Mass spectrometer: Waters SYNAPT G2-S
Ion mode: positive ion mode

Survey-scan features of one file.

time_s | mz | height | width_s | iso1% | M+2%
365 | 269.9660 | 1.4e3 | 17 | - | -
365 | 120.9826 | 1.3e3 | 32 | - | -
365 | 176.8756 | 1.3e3 | 29 | - | -
365 | 267.9671 | 1.1e3 | 20 | - | -
365 | 140.0022 | 9.8e2 | 72 | - | -
365 | 160.9012 | 8.7e2 | 32 | - | -
365 | 804.2474 | 8.5e2 | 29 | - | -
365 | 209.9146 | 7.6e2 | 17 | - | -
365 | 122.9809 | 7.2e2 | 32 | - | -
365 | 251.1354 | 6.1e2 | 45 | - | -
365 | 302.1950 | 5.8e2 | 17 | - | -
365 | 595.2826 | 4.9e2 | 37 | - | -
365 | 218.1082 | 4.6e2 | 86 | - | -
365 | 335.1668 | 4.5e2 | 40 | - | -
365 | 785.5841 | 4.4e2 | 42 | - | -
365 | 477.2931 | 4.0e2 | 40 | - | -
365 | 175.1332 | 3.9e2 | 123 | - | -
365 | 239.1462 | 3.8e2 | 20 | - | -
370 | 229.1546 | 1.5e3 | 57 | - | -
370 | 781.1502 | 1.3e3 | 94 | - | -
370 | 592.2616 | 1.1e3 | 24 | - | -
370 | 552.2706 | 1.0e3 | 21 | - | -
370 | 317.0631 | 9.1e2 | 32 | - | -
370 | 837.2238 | 8.8e2 | 54 | - | -
370 | 203.1800 | 8.7e2 | 29 | - | -
370 | 804.2367 | 7.8e2 | 32 | - | -
370 | 119.0886 | 7.5e2 | 62 | - | -
370 | 544.2618 | 6.8e2 | 25 | - | -
370 | 282.0531 | 5.6e2 | 69 | - | -
370 | 683.2567 | 4.7e2 | 21 | - | -
370 | 231.2497 | 4.7e2 | 32 | - | -
370 | 533.3437 | 4.6e2 | 29 | - | -
370 | 133.1018 | 4.4e2 | 29 | - | -
370 | 121.1017 | 4.0e2 | 25 | - | -
370 | 171.1161 | 3.7e2 | 20 | - | -
370 | 635.2564 | 3.5e2 | 36 | - | -
370 | 586.2868 | 3.2e2 | 24 | - | -
374 | 612.1737 | 1.4e3 | 17 | - | -
374 | 281.1060 | 1.4e3 | 15 | - | -
374 | 224.1282 | 1.3e3 | 65 | - | -
374 | 287.2356 | 1.2e3 | 29 | - | -
374 | 775.3724 | 7.6e2 | 15 | - | -
374 | 177.1124 | 7.4e2 | 151 | - | -
374 | 375.2135 | 7.1e2 | 69 | - | -
374 | 371.3252 | 5.7e2 | 24 | - | -
374 | 129.0544 | 4.1e2 | 29 | - | -
374 | 239.1747 | 3.4e2 | 17 | - | -
378 | 178.1440 | 1.3e3 | 57 | - | -
378 | 237.1169 | 9.2e2 | 20 | - | -
378 | 395.1667 | 5.2e2 | 79 | - | -
378 | 421.2705 | 5.0e2 | 15 | - | -
382 | 622.3633 | 1.4e3 | 29 | - | -
382 | 687.3168 | 1.3e3 | 20 | - | -
382 | 219.0364 | 1.3e3 | 20 | - | -
382 | 282.1185 | 1.1e3 | 15 | - | -
382 | 150.0780 | 1.0e3 | 15 | - | -
382 | 731.3425 | 8.2e2 | 24 | - | -
382 | 135.0676 | 7.9e2 | 17 | - | -
385 | 666.3881 | 1.5e3 | 15 | - | -
385 | 599.2640 | 1.4e3 | 20 | - | -
385 | 153.0412 | 1.4e3 | 15 | - | -
385 | 578.3349 | 1.3e3 | 20 | - | -
385 | 534.3109 | 1.2e3 | 40 | - | -
385 | 710.4146 | 1.1e3 | 20 | - | -
385 | 581.1308 | 8.8e2 | 15 | - | -
385 | 137.2977 | 8.2e2 | 15 | - | -
385 | 178.1227 | 4.4e2 | 86 | - | -
385 | 118.1229 | 3.9e2 | 17 | - | -
385 | 351.1407 | 3.3e2 | 54 | - | -
390 | 467.1881 | 1.4e3 | 32 | - | -
390 | 323.1960 | 1.4e3 | 98 | - | -
390 | 268.2624 | 1.3e3 | 32 | - | -
390 | 313.0513 | 1.2e3 | 25 | - | -
390 | 398.1733 | 1.1e3 | 17 | - | -
390 | 490.2841 | 1.0e3 | 24 | - | -
390 | 346.9974 | 9.8e2 | 25 | - | -
390 | 511.2128 | 9.4e2 | 24 | - | -
390 | 343.2930 | 8.2e2 | 20 | - | -
390 | 477.3012 | 7.9e2 | 49 | - | -
390 | 215.1397 | 7.7e2 | 22 | - | -
390 | 430.2928 | 7.6e2 | 29 | - | -
390 | 296.2940 | 6.1e2 | 49 | - | -
390 | 346.0013 | 6.1e2 | 20 | - | -
390 | 651.0312 | 5.6e2 | 15 | - | -
390 | 822.7479 | 4.4e2 | 65 | - | -
390 | 127.0245 | 3.5e2 | 20 | - | -
394 | 423.1600 | 1.5e3 | 17 | - | -
394 | 786.5995 | 1.2e3 | 77 | - | -
394 | 429.2315 | 1.1e3 | 17 | - | -
394 | 722.5114 | 1.1e3 | 45 | - | -
394 | 393.2388 | 1.1e3 | 20 | - | -
394 | 446.2578 | 8.9e2 | 25 | - | -
394 | 759.5612 | 8.4e2 | 45 | - | -
394 | 155.0107 | 7.3e2 | 42 | - | -
394 | 189.0072 | 6.8e2 | 17 | - | -
394 | 556.4384 | 6.4e2 | 25 | - | -
394 | 810.5935 | 6.1e2 | 107 | - | -
394 | 667.3100 | 5.5e2 | 22 | - | -
394 | 568.3373 | 5.4e2 | 45 | - | -
394 | 693.1777 | 5.3e2 | 33 | - | -
394 | 824.7569 | 4.8e2 | 54 | - | -
394 | 197.1282 | 4.5e2 | 22 | - | -
394 | 309.1876 | 4.4e2 | 106 | - | -
394 | 503.1057 | 4.2e2 | 49 | - | -
394 | 538.1632 | 3.3e2 | 52 | - | -
394 | 347.3143 | 3.2e2 | 20 | - | -
399 | 335.1095 | 1.2e3 | 25 | - | -
399 | 126.0245 | 1.1e3 | 24 | - | -
399 | 784.5738 | 8.1e2 | 36 | - | -
399 | 341.1780 | 6.9e2 | 17 | - | -
399 | 780.5497 | 6.4e2 | 49 | - | -
399 | 832.5784 | 5.7e2 | 74 | - | -
399 | 809.5826 | 5.2e2 | 74 | - | -
399 | 103.0761 | 4.3e2 | 107 | - | -
402 | 683.2843 | 1.1e3 | 17 | - | -
402 | 102.0552 | 9.2e2 | 24 | - | -
402 | 307.1195 | 8.5e2 | 33 | - | -
402 | 476.3040 | 5.7e2 | 134 | - | -
402 | 525.3683 | 5.5e2 | 22 | - | -
402 | 533.3413 | 3.2e2 | 60 | - | -
407 | 281.0093 | 1.1e3 | 17 | - | -
407 | 282.0491 | 8.3e2 | 42 | - | -
407 | 129.1032 | 7.1e2 | 36 | - | -
407 | 544.3355 | 5.2e2 | 37 | - | -
410 | 230.1399 | 1.3e3 | 15 | - | -
410 | 333.0668 | 9.6e2 | 15 | - | -
410 | 194.1180 | 8.5e2 | 57 | - | -
410 | 204.1136 | 8.1e2 | 29 | - | -
410 | 375.0970 | 6.5e2 | 17 | - | -
410 | 170.1292 | 5.7e2 | 40 | - | -
410 | 432.2799 | 5.7e2 | 37 | - | -
410 | 782.1480 | 4.2e2 | 28 | - | -
410 | 811.6005 | 4.0e2 | 20 | - | -
410 | 228.1039 | 3.6e2 | 29 | - | -
414 | 520.3359 | 1.5e3 | 37 | - | -
414 | 126.0920 | 1.5e3 | 15 | - | -
414 | 294.2065 | 1.3e3 | 15 | - | -
414 | 784.5851 | 1.3e3 | 45 | - | -
414 | 787.6032 | 8.5e2 | 37 | - | -
414 | 283.1744 | 8.4e2 | 81 | - | -
414 | 834.5986 | 7.9e2 | 86 | - | -
414 | 184.0737 | 6.7e2 | 45 | - | -
414 | 291.0846 | 6.4e2 | 15 | - | -
414 | 524.3691 | 6.0e2 | 42 | - | -
414 | 522.3551 | 5.8e2 | 40 | - | -
414 | 275.1088 | 5.6e2 | 20 | - | -
414 | 210.1564 | 4.9e2 | 20 | - | -
414 | 209.1658 | 4.9e2 | 37 | - | -
414 | 237.1601 | 4.7e2 | 54 | - | -
414 | 756.5455 | 4.6e2 | 29 | - | -
414 | 815.6919 | 4.2e2 | 114 | - | -
419 | 112.8962 | 1.4e3 | 28 | - | -
419 | 192.0396 | 1.3e3 | 17 | - | -
419 | 114.8938 | 9.1e2 | 24 | - | -
419 | 285.1666 | 8.0e2 | 25 | - | -
419 | 761.5922 | 5.9e2 | 77 | - | -
419 | 170.0494 | 5.1e2 | 21 | - | -
419 | 794.7125 | 4.7e2 | 49 | - | -
422 | 251.0450 | 5.1e2 | 33 | - | -
427 | 178.8745 | 5.7e2 | 28 | - | -
427 | 162.9000 | 3.1e2 | 28 | - | -
431 | 497.2317 | 5.5e2 | 53 | - | -
431 | 252.0519 | 5.2e2 | 33 | - | -
435 | 593.3272 | 6.4e2 | 25 | - | -
435 | 118.1716 | 4.6e2 | 25 | - | -
435 | 375.3570 | 4.4e2 | 25 | - | -
439 | 321.1298 | 1.1e3 | 77 | - | -
439 | 212.9790 | 1.0e3 | 20 | - | -
439 | 230.9503 | 8.0e2 | 16 | - | -
439 | 135.0304 | 7.0e2 | 12 | - | -
439 | 118.3395 | 6.4e2 | 20 | - | -
439 | 118.3114 | 4.3e2 | 20 | - | -
439 | 585.2857 | 4.2e2 | 52 | - | -
439 | 118.3063 | 3.8e2 | 23 | - | -
439 | 629.3104 | 2.9e2 | 36 | - | -
439 | 236.0746 | 2.6e2 | 23 | - | -
442 | 347.3256 | 8.2e2 | 16 | - | -
442 | 334.3341 | 6.7e2 | 61 | - | -
442 | 118.3337 | 6.2e2 | 23 | - | -
447 | 458.4712 | 1.1e3 | 85 | - | -
447 | 524.3714 | 7.2e2 | 16 | - | -
447 | 188.0051 | 6.5e2 | 16 | - | -
447 | 150.0589 | 5.8e2 | 13 | - | -
447 | 232.0484 | 5.3e2 | 16 | - | -
447 | 355.2602 | 5.2e2 | 28 | - | -
447 | 104.0535 | 5.1e2 | 16 | - | -
447 | 118.1445 | 5.0e2 | 15 | - | -
447 | 541.2630 | 4.0e2 | 36 | - | -
447 | 118.2605 | 3.9e2 | 20 | - | -
447 | 487.5028 | 3.9e2 | 53 | - | -
447 | 118.3453 | 3.6e2 | 25 | - | -
447 | 497.2377 | 3.5e2 | 28 | - | -
450 | 240.1100 | 1.3e3 | 16 | - | -
450 | 334.3376 | 1.1e3 | 28 | - | -
450 | 278.0652 | 9.0e2 | 16 | - | -
450 | 483.2206 | 5.3e2 | 16 | - | -
450 | 527.2479 | 4.1e2 | 32 | - | -
450 | 118.3252 | 4.0e2 | 33 | - | -
450 | 178.1230 | 3.3e2 | 48 | - | -
450 | 416.0342 | 3.0e2 | 23 | - | -
455 | 327.0761 | 2.7e2 | 32 | - | -
455 | 693.1835 | 2.5e2 | 41 | - | -
459 | 222.1696 | 1.1e3 | 36 | - | -
459 | 725.2288 | 8.7e2 | 28 | 66 | 59
459 | 238.0935 | 7.2e2 | 15 | - | -
459 | 176.0112 | 6.3e2 | 23 | - | -
459 | 369.3843 | 4.6e2 | 57 | - | -
459 | 401.2367 | 3.9e2 | 48 | - | -
459 | 356.0750 | 3.6e2 | 28 | - | -
459 | 210.1850 | 3.5e2 | 25 | - | -
459 | 144.9273 | 3.1e2 | 20 | - | -
459 | 347.3140 | 2.9e2 | 45 | - | -
463 | 181.0341 | 1.2e3 | 28 | - | -
463 | 751.2295 | 8.7e2 | 52 | - | -
463 | 127.0222 | 7.9e2 | 40 | - | -
463 | 327.1993 | 7.5e2 | 77 | - | -
463 | 663.4441 | 7.0e2 | 32 | - | -
463 | 331.2112 | 6.5e2 | 32 | - | -
463 | 305.1555 | 6.1e2 | 28 | - | -
463 | 176.1290 | 5.1e2 | 41 | - | -
463 | 238.1806 | 3.9e2 | 28 | - | -
463 | 322.2105 | 3.6e2 | 32 | - | -
463 | 689.2010 | 3.4e2 | 45 | - | -
463 | 564.3558 | 3.2e2 | 36 | - | -
463 | 707.1270 | 3.1e2 | 23 | - | -
467 | 722.5025 | 8.0e2 | 53 | - | -
467 | 721.4938 | 7.2e2 | 37 | - | -
467 | 477.2980 | 6.8e2 | 81 | - | -
467 | 269.9657 | 6.3e2 | 28 | - | -
467 | 306.3061 | 5.5e2 | 332 | - | -
467 | 195.1860 | 5.4e2 | 57 | - | -
467 | 133.0764 | 4.9e2 | 20 | - | -
467 | 177.1117 | 4.7e2 | 16 | - | -
467 | 139.1231 | 4.5e2 | 20 | - | -
467 | 159.1200 | 3.2e2 | 16 | - | -
467 | 237.2320 | 3.0e2 | 32 | - | -
467 | 343.0148 | 3.0e2 | 32 | - | -
467 | 174.0904 | 2.8e2 | 43 | - | -
470 | 120.9827 | 1.4e3 | 33 | - | -
470 | 721.5056 | 1.3e3 | 57 | 53 | -
470 | 267.9675 | 8.0e2 | 28 | - | -
470 | 236.1642 | 4.3e2 | 45 | - | -
470 | 180.1030 | 4.1e2 | 20 | - | -
470 | 266.1951 | 3.6e2 | 40 | - | -
475 | 281.1063 | 1.0e3 | 13 | - | -
475 | 273.1673 | 9.2e2 | 48 | - | -
475 | 836.2228 | 8.0e2 | 41 | - | -
475 | 283.1753 | 7.5e2 | 98 | - | -
475 | 642.9222 | 7.1e2 | 48 | - | -
475 | 331.2085 | 7.0e2 | 93 | - | -
475 | 142.0351 | 6.4e2 | 80 | - | -
475 | 122.9810 | 6.2e2 | 33 | - | -
475 | 240.9874 | 6.2e2 | 40 | - | -
475 | 752.2323 | 5.6e2 | 41 | - | -
475 | 175.1328 | 5.0e2 | 44 | - | -
475 | 211.9136 | 4.7e2 | 28 | - | -
475 | 221.0842 | 3.8e2 | 48 | - | -
475 | 170.1295 | 3.6e2 | 28 | - | -
479 | 366.9012 | 1.5e3 | 48 | - | -
479 | 249.0376 | 1.1e3 | 25 | - | -
479 | 124.0874 | 8.6e2 | 32 | - | -
479 | 279.0392 | 8.0e2 | 17 | - | -
479 | 245.9717 | 5.6e2 | 40 | - | -
479 | 199.1795 | 3.8e2 | 65 | - | -
483 | 495.9240 | 1.4e3 | 48 | - | -
483 | 212.1040 | 1.3e3 | 17 | - | -
483 | 113.0297 | 1.3e3 | 20 | - | -
483 | 256.9649 | 1.1e3 | 32 | - | -
483 | 326.9462 | 8.7e2 | 12 | - | -
483 | 321.1344 | 6.9e2 | 37 | - | -
483 | 102.9689 | 4.8e2 | 65 | - | -
483 | 527.8699 | 4.1e2 | 32 | - | -
483 | 111.0928 | 3.1e2 | 37 | - | -
487 | 495.9299 | 1.5e3 | 45 | - | -
487 | 141.0667 | 1.2e3 | 20 | - | -
487 | 511.8990 | 1.2e3 | 48 | - | -
487 | 350.9274 | 8.1e2 | 48 | - | -
487 | 457.9694 | 7.4e2 | 20 | - | -
487 | 785.8972 | 7.0e2 | 28 | - | -
487 | 255.0898 | 6.4e2 | 25 | - | -
487 | 598.9548 | 6.4e2 | 33 | - | -
487 | 343.2963 | 5.8e2 | 33 | - | -
487 | 560.9909 | 5.8e2 | 32 | - | -
487 | 165.9650 | 5.2e2 | 20 | - | -
487 | 220.0284 | 5.2e2 | 28 | - | -
487 | 334.9539 | 5.1e2 | 44 | - | -
487 | 187.9578 | 5.1e2 | 44 | - | -
487 | 214.2526 | 4.9e2 | 48 | - | -
487 | 674.8743 | 4.9e2 | 35 | - | -
487 | 275.1070 | 4.7e2 | 48 | - | -
487 | 622.9276 | 4.5e2 | 25 | - | -
487 | 475.9374 | 3.7e2 | 21 | - | -
487 | 313.3196 | 3.0e2 | 40 | - | -
492 | 489.9101 | 1.5e3 | 28 | - | -
492 | 833.0039 | 1.5e3 | 24 | - | -
492 | 273.0189 | 1.4e3 | 24 | - | -
492 | 118.0653 | 1.0e3 | 20 | - | -
492 | 723.9652 | 8.7e2 | 40 | - | -
492 | 636.9017 | 8.5e2 | 32 | - | -
492 | 638.9011 | 8.0e2 | 25 | - | -
492 | 206.1409 | 7.5e2 | 40 | - | -
492 | 294.9867 | 6.9e2 | 32 | - | -
492 | 327.2022 | 6.5e2 | 48 | - | -
492 | 513.8948 | 6.5e2 | 40 | - | -
492 | 164.1281 | 6.2e2 | 24 | - | -
492 | 204.9950 | 6.1e2 | 24 | - | -
492 | 230.1393 | 6.0e2 | 28 | - | -
492 | 805.8911 | 5.8e2 | 32 | - | -
492 | 316.9828 | 5.8e2 | 48 | - | -
492 | 420.0134 | 5.7e2 | 28 | - | -
492 | 125.1084 | 5.5e2 | 44 | - | -
492 | 110.0078 | 4.9e2 | 33 | - | -
492 | 612.1883 | 4.7e2 | 20 | - | -
492 | 121.0653 | 4.5e2 | 28 | - | -
492 | 309.1887 | 4.3e2 | 48 | - | -
492 | 225.1617 | 4.0e2 | 44 | - | -
492 | 253.1909 | 3.6e2 | 48 | - | -
492 | 468.3865 | 3.3e2 | 61 | - | -
492 | 478.2538 | 3.3e2 | 40 | - | -
495 | 833.0152 | 1.5e3 | 25 | - | -
495 | 636.9071 | 1.2e3 | 28 | - | -
495 | 827.0007 | 1.2e3 | 17 | - | -
495 | 147.9922 | 1.1e3 | 28 | - | -
495 | 457.9574 | 1.1e3 | 24 | - | -
495 | 294.9990 | 1.0e3 | 33 | - | -
495 | 620.9303 | 1.0e3 | 25 | - | -
495 | 101.0092 | 1.0e3 | 41 | - | -
495 | 701.9816 | 1.0e3 | 17 | - | -
495 | 795.0521 | 9.2e2 | 20 | - | -
495 | 346.0460 | 9.0e2 | 17 | - | -
495 | 779.1455 | 8.1e2 | 68 | - | -
495 | 331.1922 | 7.4e2 | 40 | - | -
495 | 309.1765 | 7.1e2 | 40 | - | -
495 | 125.0262 | 6.8e2 | 68 | - | -
495 | 604.9567 | 6.6e2 | 32 | - | -
495 | 191.1344 | 5.9e2 | 28 | - | -
495 | 220.1190 | 5.9e2 | 36 | - | -
495 | 322.2146 | 5.5e2 | 32 | - | -
495 | 707.9880 | 5.5e2 | 20 | - | -
495 | 491.9083 | 5.2e2 | 37 | - | -
495 | 242.1580 | 5.0e2 | 110 | - | -
495 | 312.2267 | 5.0e2 | 32 | - | -
495 | 139.1239 | 4.9e2 | 142 | - | -
495 | 228.1518 | 4.6e2 | 20 | - | -
495 | 280.1904 | 4.0e2 | 88 | - | -
495 | 357.0668 | 3.9e2 | 53 | - | -
495 | 283.0484 | 3.7e2 | 53 | - | -
495 | 197.1300 | 3.2e2 | 32 | - | -
499 | 848.9834 | 1.4e3 | 24 | - | -
499 | 375.2136 | 1.1e3 | 37 | - | -
499 | 125.1126 | 1.1e3 | 20 | - | -
499 | 121.0404 | 1.0e3 | 20 | - | -
499 | 658.8970 | 8.4e2 | 40 | - | -
499 | 479.9519 | 8.1e2 | 44 | - | -
499 | 271.2007 | 7.9e2 | 63 | - | -
499 | 429.0900 | 7.8e2 | 40 | - | -
499 | 663.4523 | 7.7e2 | 33 | - | -
499 | 576.9676 | 7.5e2 | 33 | - | -
499 | 190.1442 | 6.7e2 | 45 | - | -
499 | 813.0224 | 6.1e2 | 17 | - | -
499 | 763.2091 | 6.1e2 | 32 | - | -
499 | 342.0163 | 5.6e2 | 32 | - | -
499 | 308.6830 | 5.5e2 | 25 | - | -
499 | 206.1366 | 5.0e2 | 37 | - | -
499 | 357.2105 | 4.7e2 | 52 | - | -
499 | 206.1016 | 4.3e2 | 20 | - | -
499 | 212.1643 | 4.0e2 | 41 | - | -
499 | 767.9245 | 3.9e2 | 25 | - | -
499 | 227.1859 | 3.8e2 | 32 | - | -
499 | 208.1335 | 3.6e2 | 40 | - | -
499 | 294.2066 | 3.3e2 | 53 | - | -
499 | 187.1257 | 3.3e2 | 45 | - | -
504 | 123.0561 | 1.5e3 | 20 | - | -
504 | 143.0189 | 1.4e3 | 28 | - | -
504 | 143.0323 | 1.3e3 | 28 | - | -
504 | 157.1708 | 1.0e3 | 13 | - | -
504 | 284.0098 | 8.7e2 | 33 | - | -
504 | 206.1184 | 6.5e2 | 65 | - | -
504 | 168.0666 | 6.0e2 | 25 | - | -
504 | 241.2354 | 5.6e2 | 45 | - | -
504 | 280.0967 | 5.0e2 | 133 | - | -
504 | 258.1338 | 4.2e2 | 16 | - | -
504 | 413.2647 | 3.9e2 | 16 | - | -
504 | 330.6983 | 3.9e2 | 40 | - | -
504 | 384.2232 | 2.7e2 | 28 | - | -
507 | 187.0789 | 1.1e3 | 16 | - | -
507 | 187.1084 | 9.6e2 | 16 | - | -
507 | 217.1181 | 9.5e2 | 16 | - | -
507 | 263.0615 | 7.7e2 | 16 | - | -
507 | 689.1955 | 6.3e2 | 57 | - | -
507 | 164.0930 | 5.5e2 | 32 | - | -
507 | 417.0342 | 4.0e2 | 36 | - | -
507 | 357.0136 | 3.6e2 | 16 | - | -
512 | 162.0767 | 1.0e3 | 25 | - | -
512 | 144.0662 | 1.0e3 | 21 | - | -
512 | 339.0587 | 9.2e2 | 16 | - | -
512 | 191.0557 | 6.0e2 | 81 | - | -
512 | 152.1080 | 3.5e2 | 43 | - | -
515 | 220.1164 | 4.8e2 | 36 | - | -
520 | 158.1290 | 1.1e3 | 15 | - | -
